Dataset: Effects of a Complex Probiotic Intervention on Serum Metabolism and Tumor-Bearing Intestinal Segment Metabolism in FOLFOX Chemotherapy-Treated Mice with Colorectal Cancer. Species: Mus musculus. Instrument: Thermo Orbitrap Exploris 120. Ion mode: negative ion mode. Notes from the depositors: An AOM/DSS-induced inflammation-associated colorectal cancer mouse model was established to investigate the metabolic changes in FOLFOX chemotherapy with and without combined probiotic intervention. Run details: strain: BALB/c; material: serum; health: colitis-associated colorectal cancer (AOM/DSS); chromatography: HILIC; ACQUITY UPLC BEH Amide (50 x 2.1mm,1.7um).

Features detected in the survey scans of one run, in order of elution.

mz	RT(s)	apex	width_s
308.854	250	1.3e5	5
426.893	250	1.3e5	3
238.869	250	1.2e5	5
237.870	250	1.2e5	3
192.961	250	1.2e5	4
115.003	250	1.1e5	13
234.871	250	1.1e5	5
197.957	250	1.1e5	3
200.944	250	1.0e5	7
116.982	250	9.8e4	4
392.834	250	9.8e4	3
351.073	250	9.4e4	3
386.831	250	9.3e4	2
276.847	250	8.5e4	3
311.989	250	8.5e4	2
239.871	250	8.4e4	3
283.067	250	8.2e4	5
294.992	250	8.2e4	3
350.858	250	7.4e4	2
390.962	250	7.3e4	3
216.964	250	7.1e4	3
116.928	250	6.7e4	4
236.870	250	6.5e4	5
242.872	250	6.3e4	5
171.910	250	5.8e4	8
181.937	250	5.5e4	8
274.879	250	5.3e4	3
360.952	250	5.1e4	3
153.991	250	4.9e4	2
166.014	250	4.9e4	9
342.875	250	4.7e4	4
199.953	250	4.7e4	3
303.130	250	4.2e4	5
138.987	250	4.0e4	41
200.950	250	3.6e4	2
418.777	250	3.6e4	2
233.077	250	3.3e4	4
100.933	250	3.1e4	3
378.962	250	2.9e4	4
84.951	250	2.9e4	3
112.955	250	2.7e4	2
355.032	250	2.6e4	3
328.886	250	2.0e4	4
133.014	251	1.4e6	16
96.961	251	9.2e5	3
210.972	251	8.8e5	37
282.975	251	3.5e5	9
209.975	251	2.2e5	37
235.008	251	1.2e5	16
132.030	251	1.2e5	7
281.978	251	9.7e4	5
145.014	251	8.9e4	13
236.987	251	8.4e4	4
211.971	251	4.6e4	18
333.058	251	4.5e4	2
234.012	251	3.5e4	4
486.949	251	3.2e4	2
284.971	251	3.0e4	4
212.969	251	2.8e4	32
261.001	251	2.3e4	4
216.918	251	2.0e4	6
277.036	251	1.9e4	7
262.953	252	2.9e5	7
340.930	252	1.1e5	6
282.948	252	7.1e4	9
110.970	252	5.4e4	14
243.895	252	3.5e4	6
418.906	252	2.5e4	10
203.055	252	2.2e4	8
380.924	252	2.2e4	10
200.965	253	1.1e5	11
334.904	253	2.0e4	6
85.029	254	3.5e5	6
173.965	254	1.3e5	36
187.024	254	5.1e4	7
189.012	254	2.0e4	23
88.988	254	9.8e5	5
212.980	254	3.2e5	3
303.083	254	2.8e5	3
285.072	254	1.6e5	2
171.006	254	1.2e5	10
132.995	254	7.9e4	34
101.981	254	6.4e4	40
298.922	254	3.5e4	10
181.009	254	3.0e4	36
395.063	254	2.9e4	11
111.008	255	4.4e5	6
230.039	255	2.5e4	25
96.960	256	2.1e5	7
103.040	256	1.0e5	6
335.042	256	1.9e4	6
162.030	257	6.8e4	46
189.040	257	4.5e4	5
300.048	257	2.9e4	10
209.009	257	2.5e4	2
345.015	257	2.4e4	31
192.972	257	1.9e4	30
138.980	258	3.8e4	11
328.983	258	2.0e4	23
229.010	258	6.9e4	3
595.770	258	5.7e4	6
175.024	259	8.9e5	4
88.988	259	6.7e5	6
157.014	259	9.7e4	4
141.017	260	9.0e5	7
101.024	260	3.6e5	8
344.957	260	2.3e4	33
467.090	261	2.7e4	5
274.975	262	3.0e4	33
616.192	263	7.4e4	4
283.256	263	3.1e4	11
794.823	264	9.5e4	4
318.093	265	2.8e4	3
133.014	266	7.2e5	4
101.024	266	3.2e5	3
141.016	267	7.9e5	4
158.993	267	1.5e5	6
660.291	267	1.0e5	4
710.814	267	9.0e4	4
305.022	267	2.7e4	40
174.988	270	1.9e5	17
781.317	271	3.2e5	4
792.309	271	2.6e4	5
242.051	272	4.1e4	57
803.829	273	8.4e4	3
223.019	273	2.6e4	44
818.851	274	1.5e6	5
545.565	274	1.2e5	4
90.984	274	5.4e4	5
91.040	274	4.2e4	5
203.103	274	4.2e4	17
848.819	274	3.9e4	4
299.005	274	3.2e4	44
779.318	274	2.6e4	5
851.824	274	2.1e4	3
860.312	274	1.9e4	4
140.011	274	1.9e4	14
768.328	275	3.0e5	5
829.842	275	1.4e5	5
840.833	275	5.7e4	5
837.829	275	5.0e4	5
787.316	275	3.8e4	6
381.008	275	3.4e4	34
154.975	275	3.4e4	14
831.346	275	2.3e4	5
796.322	275	6.7e4	5
141.016	276	9.4e5	13
673.704	276	7.8e4	6
259.022	276	6.0e4	12
899.877	276	4.9e4	3
90.027	276	3.5e4	44
387.025	276	2.4e4	14
463.011	276	2.1e4	37
804.320	277	2.4e5	3
195.050	277	1.1e5	60
896.902	277	8.4e4	5
373.042	277	3.9e4	12
236.987	277	3.0e4	9
535.878	277	2.7e4	3
202.026	277	2.6e4	43
846.377	277	2.5e4	3
170.991	277	2.0e4	39
133.014	278	1.0e6	13
117.019	278	1.4e5	19
178.983	278	4.3e4	48
161.009	278	4.2e4	18
242.079	278	3.9e4	8
1088.401	278	3.8e4	12
274.989	278	2.6e4	19
177.040	278	2.4e4	45
302.146	278	2.3e4	10
193.035	278	2.0e4	30
88.988	278	1.1e6	12
101.024	278	5.7e5	13
115.003	278	8.1e4	35
967.799	278	6.0e4	22
305.000	278	4.0e4	12
871.120	278	2.0e4	11
1088.775	279	7.6e4	16
967.355	279	3.4e4	12
191.055	279	2.2e4	48
1091.154	279	2.1e4	5
147.029	280	9.6e4	45
310.854	280	3.8e4	20
967.242	280	2.2e4	6
263.952	280	2.0e4	18
274.140	281	5.7e4	9
1089.151	281	4.5e4	9
1090.905	281	2.8e4	5
305.135	281	2.3e4	27
824.249	282	6.9e4	5
1088.900	282	6.0e4	16
967.466	282	4.6e4	19
1088.525	282	4.5e4	13
236.065	282	3.4e4	24
181.014	282	3.2e4	53
378.962	282	2.8e4	21
203.022	282	2.2e4	41
239.016	282	2.0e4	26
239.039	282	9.8e4	38
967.910	282	4.7e4	12
870.720	282	3.8e4	13
870.819	282	3.6e4	12
360.952	282	3.1e4	16
425.080	283	7.5e4	16
969.358	283	3.4e4	6
155.065	283	2.5e4	37
969.692	283	2.4e4	9
870.619	283	2.4e4	9
209.030	283	2.2e4	41
968.246	284	2.6e4	5
968.134	285	3.1e4	19
307.263	285	2.0e4	68
205.035	285	5.7e4	18
870.919	285	3.3e4	11
1089.279	285	3.1e4	15
368.058	285	2.9e4	14
1091.031	285	2.0e4	9
340.930	286	9.1e4	21
611.143	286	6.4e4	14
969.471	286	2.5e4	5
372.970	287	7.8e4	12
1088.650	288	7.2e4	17
871.020	288	3.0e4	23
154.062	289	3.0e5	43
294.993	289	2.0e5	13
75.009	289	2.6e4	40
298.931	289	2.1e4	20
293.996	289	5.7e4	13
213.085	289	5.3e4	10
283.256	289	3.7e4	38
116.928	290	1.2e5	29
193.023	290	8.9e4	29
216.059	290	5.3e4	9
87.008	290	4.7e4	40
270.002	290	4.1e4	38
149.046	290	3.6e4	49
282.957	290	2.0e4	17
371.973	290	1.9e4	12
191.008	292	4.1e4	17
78.959	292	2.5e4	25
1091.156	292	2.0e4	5
192.022	292	3.9e5	28
103.040	292	2.1e5	45
111.008	292	2.1e5	28
131.082	292	1.9e5	19
96.969	292	1.8e5	27
178.972	292	3.7e4	29
118.998	292	3.4e4	28
191.029	292	3.4e4	29
209.045	292	1.9e4	49
144.066	292	1.9e4	27
255.107	293	8.7e4	26
174.946	293	4.9e4	28
258.081	293	4.0e4	30
337.109	293	2.2e4	16
189.124	293	1.9e4	12
305.047	294	3.0e4	15
293.062	294	2.5e4	18
328.027	294	2.1e4	34
173.104	295	3.6e5	19
279.996	295	4.1e4	24
356.170	295	6.3e4	48
271.081	295	1.9e4	19
307.150	296	1.3e5	22
330.031	296	7.6e4	27
141.016	297	6.7e5	10
145.098	297	5.9e5	6
398.123	297	1.0e5	27
248.988	297	4.1e4	28
369.096	297	2.7e4	13
278.000	298	5.8e5	37
319.062	298	1.0e5	21
320.047	298	5.2e4	26
433.954	298	4.2e4	26
313.185	298	3.5e4	17
469.160	298	2.5e4	24
265.056	298	2.4e4	16
341.191	298	2.4e4	15
337.966	298	2.0e4	29
299.169	298	2.5e4	14
426.125	298	1.9e4	25
146.101	299	3.4e4	15
230.075	300	9.0e4	29
278.999	301	5.8e4	33
326.966	301	2.7e4	20
357.973	301	2.7e4	23
496.160	301	2.0e4	23
297.916	301	1.9e4	30
247.989	302	4.1e5	28
307.956	303	5.7e4	26
88.988	303	3.1e5	5
355.977	303	2.2e5	26
295.919	303	1.4e5	31
227.101	303	1.1e5	26
325.966	304	1.4e5	25
348.041	304	5.8e4	35
296.919	304	2.5e4	26
229.979	304	2.3e4	26
373.897	305	1.0e5	28
166.983	306	1.2e5	46
82.954	306	6.0e4	36
356.977	306	4.2e4	59
374.895	306	2.5e4	33
237.957	306	4.5e4	39
249.986	306	3.4e4	26
385.933	306	2.7e4	26
171.066	306	1.9e4	52
244.960	307	4.7e4	31
385.006	307	2.0e4	32
451.874	307	1.9e4	20
391.907	309	5.0e5	29
88.988	309	3.8e5	5
315.926	309	1.9e5	33
237.950	309	1.6e5	43
154.947	309	7.2e4	53
403.943	309	5.3e4	24
234.921	309	4.2e4	30
117.928	309	2.4e4	24
313.930	309	1.8e6	34
172.957	309	8.8e5	52
232.924	309	3.9e5	38
236.952	309	2.9e5	46
232.978	309	1.3e5	40
173.957	309	9.5e4	50
82.954	309	7.6e4	17
372.970	309	7.6e4	16
469.884	309	7.3e4	22
234.871	309	6.0e4	28
351.859	309	4.8e4	37
239.871	309	4.2e4	27
242.872	309	4.1e4	20
176.894	309	3.5e4	17
234.913	309	3.2e4	27
309.855	309	3.1e4	24
196.910	309	3.0e4	52
318.847	309	2.9e4	17
162.893	309	2.0e4	28
116.928	310	1.9e5	12
227.004	310	9.4e4	38
240.870	310	9.3e4	26
238.869	310	7.1e4	27
174.954	310	5.9e4	49
233.923	310	5.6e4	37
126.905	310	4.6e4	48
306.856	310	3.2e4	19
84.951	310	3.1e4	19
348.934	310	2.2e4	20
371.973	310	2.2e4	12
467.140	310	2.0e4	28
314.929	311	3.1e5	35
196.903	311	1.1e5	50
312.856	311	4.7e4	17
256.960	311	3.8e4	32
334.896	311	3.7e4	31
292.945	311	3.0e4	31
315.848	311	2.1e4	16
340.930	312	8.9e4	12
288.909	312	2.2e4	25
308.854	312	2.0e4	19
316.926	312	2.0e4	42
384.833	312	2.0e4	19
141.017	313	6.2e5	21
195.905	313	3.4e5	51
116.928	313	1.9e5	7
350.860	313	1.8e5	35
292.891	313	1.4e5	26
208.934	313	1.3e5	37
196.994	313	1.3e5	59
192.911	313	1.2e5	50
310.901	313	1.0e5	25
237.870	313	7.4e4	24
210.931	313	5.4e4	35
444.904	313	5.3e4	17
370.868	313	4.5e4	22
284.919	313	4.5e4	21
236.870	313	4.2e4	24
304.927	313	3.4e4	25
396.864	313	2.6e4	26
334.937	313	1.9e4	23
274.879	313	8.7e4	43
390.832	313	4.6e4	14
256.919	313	4.2e4	36
428.837	313	4.2e4	27
293.890	313	3.3e4	26
352.856	313	2.7e4	18
368.922	313	2.4e4	19
316.847	313	2.0e4	21
387.832	314	2.5e4	21
286.910	315	4.7e4	25
294.888	315	2.0e4	34
336.898	316	1.4e5	41
360.933	317	2.2e4	45
254.960	318	3.7e4	31
388.831	318	2.3e4	23
88.988	319	1.2e5	4
522.885	322	1.9e4	32
116.928	323	7.8e4	3
500.903	325	1.9e4	31
335.901	326	3.9e4	41
